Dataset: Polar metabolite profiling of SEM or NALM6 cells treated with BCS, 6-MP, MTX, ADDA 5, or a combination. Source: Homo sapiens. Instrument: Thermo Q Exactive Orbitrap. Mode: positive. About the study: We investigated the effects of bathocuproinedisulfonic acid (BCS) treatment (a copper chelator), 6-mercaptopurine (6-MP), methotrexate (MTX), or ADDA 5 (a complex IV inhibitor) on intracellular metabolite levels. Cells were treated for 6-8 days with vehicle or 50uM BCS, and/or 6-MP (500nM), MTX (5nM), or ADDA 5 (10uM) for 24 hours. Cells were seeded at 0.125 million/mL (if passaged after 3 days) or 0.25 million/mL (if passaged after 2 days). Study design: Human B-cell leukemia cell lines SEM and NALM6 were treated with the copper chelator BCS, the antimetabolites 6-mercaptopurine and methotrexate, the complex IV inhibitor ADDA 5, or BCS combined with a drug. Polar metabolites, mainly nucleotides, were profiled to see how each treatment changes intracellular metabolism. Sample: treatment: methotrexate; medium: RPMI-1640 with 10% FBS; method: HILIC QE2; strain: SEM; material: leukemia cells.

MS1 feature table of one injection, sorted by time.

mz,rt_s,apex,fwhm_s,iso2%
144.066,476,1.1e6,21,-
359.108,476,1.0e6,19,-
246.061,476,8.8e5,21,-
269.099,476,8.6e5,58,-
162.040,476,8.3e5,22,-
252.108,476,6.8e5,25,-
242.066,476,6.5e5,15,-
415.080,476,5.2e5,22,-
317.097,476,4.5e5,24,-
319.113,476,4.1e5,21,-
246.001,476,3.7e5,22,-
277.089,476,3.6e5,15,-
288.071,476,3.5e5,16,-
239.066,476,3.3e5,13,-
379.087,476,3.2e5,19,-
760.583,476,3.0e5,43,-
207.018,476,2.9e5,46,-
308.097,476,2.8e5,22,-
329.097,476,2.7e5,27,-
194.066,476,2.6e5,22,-
788.614,476,2.2e5,37,-
345.092,476,2.2e5,18,-
400.098,476,2.1e5,10,-
334.053,476,1.7e5,15,-
390.102,476,1.6e5,55,-
204.050,476,1.6e5,21,-
374.069,476,1.4e5,13,-
401.068,476,1.4e5,13,-
152.034,476,1.4e5,49,-
255.097,476,1.4e5,16,-
317.048,476,1.4e5,13,-
352.087,476,1.3e5,18,-
327.103,477,4.4e5,22,-
236.014,477,2.7e5,22,-
311.108,477,1.4e5,16,-
385.128,482,4.8e5,13,-
433.091,482,3.7e5,18,-
393.113,482,2.9e5,19,-
371.108,482,1.3e5,13,-
173.056,483,1.5e6,22,-
